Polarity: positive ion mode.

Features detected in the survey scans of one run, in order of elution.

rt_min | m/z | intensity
2.12 | 171.033 | 2.7e1
2.13 | 241.155 | 2.8e1
2.13 | 171.028 | 1.7e1
2.15 | 143.958 | 1.4e1
2.16 | 145.934 | 1.6e1
2.16 | 230.161 | 2.1e1
2.17 | 111.019 | 1.5e1
2.17 | 151.038 | 1.5e1
2.18 | 141.958 | 4.6e1
2.18 | 478.110 | 3.2e1
2.19 | 221.092 | 1.8e1
2.19 | 145.051 | 1.2e1
2.20 | 143.031 | 1.4e1
2.20 | 100.508 | 1.2e1
2.21 | 186.957 | 2.5e1
2.22 | 111.021 | 1.9e1
2.27 | 351.105 | 4.3e1
2.27 | 158.000 | 1.8e1
2.27 | 160.075 | 7.0e1
2.27 | 177.102 | 1.7e1
2.28 | 206.101 | 1.4e1
2.29 | 141.962 | 5.0e1
2.29 | 253.127 | 2.1e1
2.29 | 166.079 | 1.8e1
2.30 | 538.119 | 2.9e1
2.30 | 159.965 | 1.3e1
2.32 | 140.048 | 2.6e1
2.33 | 189.121 | 5.5e1
2.33 | 388.219 | 3.4e1
2.33 | 286.142 | 3.0e1
2.34 | 128.952 | 5.5e1
2.35 | 283.130 | 5.9e1
2.35 | 331.197 | 1.8e1
2.37 | 139.039 | 2.0e1
2.37 | 145.927 | 1.3e1
2.38 | 158.003 | 2.4e1
2.38 | 314.181 | 1.9e1
2.39 | 318.168 | 3.2e1
2.41 | 215.142 | 2.9e1
2.41 | 111.021 | 2.4e1
2.42 | 121.086 | 2.3e1
2.43 | 305.117 | 4.2e1
2.44 | 179.048 | 3.8e1
2.44 | 130.966 | 6.0e1
2.44 | 169.051 | 3.5e1
2.44 | 112.956 | 1.5e1
2.45 | 375.198 | 2.0e1
2.48 | 115.965 | 1.7e1
2.49 | 452.168 | 3.2e1
2.50 | 116.070 | 2.7e1
2.51 | 219.967 | 6.6e1
2.51 | 189.955 | 4.1e1
2.53 | 376.175 | 1.7e1
2.55 | 103.055 | 5.7e1
2.55 | 149.062 | 6.7e1
2.56 | 107.049 | 2.5e1
2.59 | 379.161 | 3.5e1
2.59 | 195.121 | 3.0e1
2.60 | 745.369 | 3.7e1
2.60 | 158.004 | 1.7e1
2.62 | 332.188 | 1.9e1
2.64 | 215.137 | 2.0e1
2.65 | 390.186 | 1.9e1
2.66 | 382.174 | 5.6e1
2.66 | 169.047 | 3.2e1
2.66 | 155.032 | 6.7e1
2.66 | 137.023 | 4.6e1
2.66 | 227.102 | 3.3e1
2.69 | 112.957 | 1.3e1
2.70 | 158.001 | 2.1e1
2.70 | 130.014 | 1.6e1
2.71 | 141.957 | 3.6e1
2.71 | 111.985 | 1.3e1
2.71 | 422.155 | 4.5e1
2.73 | 113.968 | 4.9e1
2.74 | 173.129 | 3.4e1
2.74 | 111.021 | 2.5e1
2.74 | 154.989 | 1.2e1
2.75 | 186.960 | 2.9e1
2.75 | 111.018 | 2.4e1
2.75 | 112.019 | 1.3e1
2.76 | 111.981 | 1.5e1
2.78 | 159.030 | 4.8e1
2.78 | 274.180 | 3.4e1
2.78 | 158.083 | 2.1e1
2.78 | 157.133 | 1.6e1
2.79 | 322.210 | 3.9e1
2.79 | 343.198 | 1.5e1
2.80 | 184.986 | 1.4e1
2.82 | 158.002 | 1.8e1
2.82 | 141.960 | 4.8e1
2.85 | 159.031 | 4.1e1
2.86 | 132.103 | 3.0e1
2.87 | 132.100 | 3.2e1
2.88 | 189.126 | 4.4e1
2.88 | 111.020 | 2.9e1
2.88 | 143.115 | 1.7e1
2.89 | 816.396 | 1.5e1
2.90 | 113.965 | 6.7e1
2.90 | 235.148 | 3.3e1
2.91 | 102.015 | 1.6e1
2.92 | 115.965 | 2.0e1
2.92 | 112.960 | 1.3e1
2.93 | 342.213 | 3.1e1
2.93 | 335.110 | 5.9e1
2.94 | 319.138 | 7.1e1
2.94 | 318.166 | 2.8e1
2.95 | 117.937 | 1.5e1
2.96 | 332.220 | 3.5e1
2.97 | 359.227 | 2.5e1
2.98 | 116.069 | 1.3e1
3.01 | 112.958 | 1.9e1
3.01 | 704.172 | 1.6e1
3.02 | 186.957 | 3.3e1
3.02 | 146.056 | 2.5e1
3.04 | 128.953 | 5.4e1
3.04 | 111.020 | 2.7e1
3.04 | 130.966 | 5.6e1
3.05 | 169.978 | 1.3e1
3.07 | 102.018 | 1.2e1
3.08 | 154.992 | 1.3e1
3.09 | 141.962 | 3.5e1
3.10 | 295.170 | 2.4e1
3.12 | 112.016 | 1.6e1
3.13 | 145.929 | 1.3e1
3.15 | 265.152 | 3.5e1
3.15 | 309.152 | 1.7e1
3.15 | 141.958 | 4.7e1
3.15 | 100.507 | 1.2e1
3.16 | 158.005 | 3.0e1
3.18 | 111.018 | 2.6e1
3.18 | 112.962 | 1.9e1
3.18 | 111.987 | 1.4e1
3.19 | 186.959 | 3.2e1
3.20 | 130.968 | 5.4e1
3.22 | 165.054 | 1.4e1
3.23 | 427.073 | 2.1e1
3.24 | 389.246 | 1.5e1
3.25 | 406.132 | 4.3e1
3.25 | 100.508 | 1.3e1
3.26 | 599.164 | 3.6e1
3.27 | 743.198 | 3.5e1
3.28 | 259.114 | 1.6e1
3.28 | 114.972 | 1.5e1
3.29 | 113.965 | 6.7e1
3.30 | 186.959 | 3.1e1
3.30 | 728.181 | 1.4e1
3.31 | 141.961 | 4.1e1
3.32 | 277.120 | 3.8e1
3.32 | 295.127 | 3.6e1
3.33 | 171.067 | 4.1e1
3.33 | 169.050 | 3.0e1
3.33 | 338.085 | 2.6e1
3.34 | 158.004 | 3.1e1
3.35 | 128.951 | 4.5e1
3.35 | 209.152 | 4.1e1
3.36 | 186.954 | 2.6e1
3.36 | 442.131 | 1.4e1
3.38 | 916.227 | 4.9e1
3.38 | 145.087 | 2.5e1
3.38 | 361.109 | 1.4e1
3.38 | 102.014 | 1.3e1
3.38 | 114.094 | 1.2e1
3.40 | 581.135 | 3.2e1
3.40 | 743.190 | 2.8e1
3.42 | 599.156 | 6.4e1
3.43 | 341.144 | 3.5e1
3.45 | 128.953 | 4.9e1
3.45 | 114.971 | 1.5e1
3.46 | 147.043 | 3.3e1
3.46 | 130.010 | 1.2e1
3.47 | 788.230 | 4.2e1
3.48 | 115.968 | 1.4e1
3.50 | 374.235 | 4.3e1
3.50 | 417.249 | 1.6e1
3.50 | 110.018 | 1.2e1
3.51 | 186.955 | 4.5e1
3.51 | 391.203 | 1.6e1
3.53 | 130.967 | 6.4e1
3.53 | 141.958 | 3.7e1
3.53 | 417.232 | 2.2e1
3.55 | 130.006 | 1.3e1
3.56 | 334.037 | 7.0e1
3.56 | 594.800 | 6.2e1
3.56 | 117.089 | 4.3e1
3.56 | 673.246 | 1.8e1
3.56 | 349.118 | 1.7e1
3.56 | 114.969 | 1.3e1
3.57 | 744.194 | 3.2e1
3.58 | 439.191 | 5.7e1
3.58 | 162.025 | 1.6e1
3.59 | 295.129 | 6.0e1
3.59 | 293.120 | 5.0e1
3.59 | 143.959 | 1.3e1
3.60 | 635.062 | 5.4e1
3.60 | 111.020 | 3.5e1
3.60 | 437.181 | 3.0e1
3.61 | 680.065 | 5.1e1
3.61 | 1185.259 | 2.2e1
3.62 | 634.060 | 7.1e1
3.62 | 597.142 | 5.7e1
3.62 | 1794.344 | 4.7e1
3.62 | 1796.340 | 3.6e1
3.62 | 600.116 | 1.5e1
3.63 | 608.614 | 4.9e1
3.64 | 614.135 | 4.1e1
3.64 | 629.123 | 1.6e1
3.67 | 406.166 | 4.3e1
3.67 | 141.959 | 3.9e1
3.67 | 178.055 | 1.8e1
3.67 | 382.243 | 1.8e1
3.68 | 450.105 | 3.0e1
3.68 | 439.104 | 1.3e1
3.70 | 263.137 | 2.8e1
3.70 | 621.196 | 1.4e1
3.71 | 655.181 | 2.6e1
3.71 | 616.260 | 2.1e1
3.72 | 114.974 | 1.2e1
3.73 | 744.195 | 2.1e1
3.74 | 437.200 | 6.0e1
3.75 | 727.195 | 5.5e1
3.75 | 112.010 | 1.2e1
3.76 | 130.965 | 6.0e1
3.76 | 667.841 | 5.3e1
3.77 | 130.969 | 6.0e1
3.77 | 668.335 | 2.9e1
3.77 | 115.967 | 1.3e1
3.78 | 186.956 | 3.0e1
3.79 | 743.197 | 7.1e1
3.81 | 603.125 | 5.8e1
3.81 | 1794.328 | 3.3e1
3.81 | 587.142 | 1.6e1
3.81 | 598.155 | 1.6e1
3.81 | 159.108 | 1.5e1
3.81 | 1797.378 | 1.4e1
3.82 | 609.096 | 4.3e1
3.82 | 634.556 | 2.0e1
3.82 | 724.060 | 1.9e1
3.82 | 651.104 | 1.8e1
3.83 | 681.065 | 6.2e1
3.83 | 581.506 | 1.8e1
3.83 | 924.112 | 1.8e1
3.83 | 366.204 | 1.7e1
3.84 | 177.055 | 3.4e1
3.86 | 158.006 | 2.2e1
3.86 | 609.109 | 3.7e1
3.86 | 585.892 | 1.5e1
3.86 | 632.056 | 1.4e1
3.87 | 1795.361 | 2.3e1
3.87 | 339.052 | 1.9e1
3.88 | 1199.208 | 6.8e1
3.88 | 302.202 | 2.9e1
3.88 | 349.139 | 1.5e1
3.89 | 1726.428 | 7.2e1
3.89 | 1147.307 | 7.1e1
3.89 | 599.612 | 3.0e1
3.89 | 457.116 | 1.6e1
3.90 | 233.083 | 7.3e1
3.90 | 592.109 | 6.2e1
3.92 | 458.219 | 6.4e1
3.92 | 141.960 | 2.6e1
3.92 | 723.083 | 6.6e1
3.92 | 442.125 | 4.2e1
3.92 | 167.145 | 1.5e1
3.93 | 754.071 | 2.0e1
3.94 | 667.080 | 5.1e1
3.94 | 644.160 | 4.5e1
3.94 | 451.120 | 2.8e1
3.94 | 1244.245 | 1.7e1
3.94 | 349.152 | 1.4e1
3.94 | 638.133 | 1.3e1
3.95 | 627.156 | 5.9e1
3.95 | 333.037 | 3.1e1
3.95 | 1278.222 | 2.5e1
3.97 | 787.205 | 4.6e1
3.99 | 758.205 | 4.2e1
3.99 | 130.965 | 4.1e1
4.00 | 622.250 | 1.4e1
4.01 | 141.962 | 3.6e1
4.01 | 158.003 | 2.1e1
4.02 | 169.978 | 1.3e1
4.03 | 209.154 | 6.3e1
4.03 | 128.952 | 4.1e1
4.03 | 263.139 | 3.4e1
4.03 | 406.202 | 2.0e1
4.03 | 111.019 | 3.5e1
4.03 | 403.250 | 2.1e1
4.04 | 272.117 | 6.0e1
4.04 | 155.069 | 3.1e1
4.04 | 111.986 | 1.5e1
4.06 | 452.225 | 4.3e1
4.06 | 417.250 | 2.5e1
4.07 | 665.070 | 5.5e1
4.07 | 603.110 | 3.3e1
4.07 | 549.162 | 2.1e1
4.08 | 956.120 | 7.2e1
4.08 | 548.139 | 6.6e1
4.08 | 1130.294 | 4.3e1
4.08 | 141.959 | 2.8e1
4.08 | 958.126 | 2.8e1
4.09 | 613.152 | 2.7e1
4.09 | 789.227 | 1.8e1
4.10 | 1070.104 | 6.7e1
4.10 | 293.068 | 5.7e1
4.10 | 431.246 | 2.7e1
4.10 | 422.063 | 2.2e1
4.11 | 481.967 | 3.2e1
4.13 | 413.078 | 1.9e1
4.13 | 592.252 | 1.6e1
4.14 | 447.091 | 5.6e1
4.14 | 159.102 | 6.2e1
4.14 | 461.268 | 2.1e1
4.14 | 691.312 | 2.0e1
4.14 | 1036.478 | 1.6e1
4.14 | 111.982 | 1.2e1
4.17 | 558.048 | 1.4e1
4.17 | 528.034 | 1.3e1
4.18 | 1695.431 | 7.3e1
4.18 | 619.078 | 6.5e1
4.18 | 587.131 | 5.6e1
4.18 | 603.108 | 5.1e1
4.18 | 593.117 | 5.0e1
4.18 | 610.265 | 4.6e1
4.18 | 566.654 | 4.4e1
4.18 | 1151.271 | 4.4e1
4.18 | 665.078 | 4.4e1
4.18 | 1746.353 | 4.2e1
4.18 | 310.036 | 1.9e1
4.18 | 1154.249 | 1.3e1
4.19 | 570.153 | 1.9e1
4.21 | 181.049 | 7.0e1
4.23 | 634.225 | 5.8e1
4.23 | 128.953 | 3.8e1
4.24 | 493.131 | 6.6e1
4.24 | 113.964 | 5.7e1
4.25 | 330.235 | 3.0e1
4.25 | 111.021 | 3.4e1
4.26 | 235.552 | 6.3e1
4.26 | 237.191 | 5.9e1
4.26 | 362.099 | 1.5e1
4.29 | 651.083 | 5.4e1
4.29 | 619.124 | 3.8e1
4.29 | 529.036 | 3.8e1
4.30 | 595.400 | 3.5e1
4.30 | 1214.266 | 1.8e1
4.30 | 528.048 | 1.3e1
4.30 | 617.149 | 6.4e1
4.30 | 1211.307 | 4.7e1
4.30 | 633.126 | 3.7e1
4.30 | 1246.222 | 3.2e1
4.30 | 634.118 | 1.7e1
4.30 | 1240.248 | 1.7e1
4.31 | 636.240 | 7.2e1
4.31 | 536.239 | 3.9e1
4.31 | 450.214 | 3.0e1
4.31 | 690.091 | 1.8e1
4.32 | 945.643 | 2.9e1
4.32 | 325.041 | 2.6e1
4.32 | 648.573 | 1.8e1
4.33 | 279.170 | 5.4e1
4.33 | 633.113 | 3.9e1
4.34 | 577.155 | 6.5e1
4.34 | 186.958 | 3.1e1
4.36 | 611.153 | 6.6e1
4.36 | 141.963 | 3.6e1
4.36 | 815.229 | 2.4e1
4.36 | 115.966 | 1.6e1
4.36 | 112.961 | 1.5e1
4.36 | 112.017 | 1.7e1
4.36 | 913.428 | 1.5e1
4.37 | 608.954 | 3.1e1
4.37 | 110.020 | 1.4e1
4.38 | 102.017 | 1.5e1
4.38 | 100.508 | 1.2e1
4.39 | 426.021 | 4.6e1
4.39 | 742.207 | 4.4e1
4.39 | 202.091 | 2.2e1
4.40 | 755.172 | 4.8e1
4.40 | 536.227 | 4.8e1
4.40 | 573.081 | 4.6e1
4.40 | 395.093 | 4.4e1
4.40 | 147.043 | 2.3e1
4.40 | 813.114 | 1.7e1
4.41 | 811.115 | 6.2e1
4.41 | 664.079 | 3.6e1
4.41 | 773.190 | 1.7e1
4.41 | 143.110 | 2.9e1
4.42 | 791.184 | 4.7e1
4.43 | 629.175 | 7.2e1
4.43 | 1573.409 | 4.8e1
4.43 | 801.181 | 4.5e1
4.43 | 1466.285 | 2.9e1
4.43 | 1928.431 | 2.0e1
4.43 | 1273.313 | 1.9e1
4.44 | 840.116 | 3.4e1
4.44 | 559.049 | 2.6e1
4.44 | 772.199 | 1.8e1
4.45 | 647.151 | 6.0e1
4.45 | 680.104 | 5.8e1
4.45 | 219.100 | 4.5e1
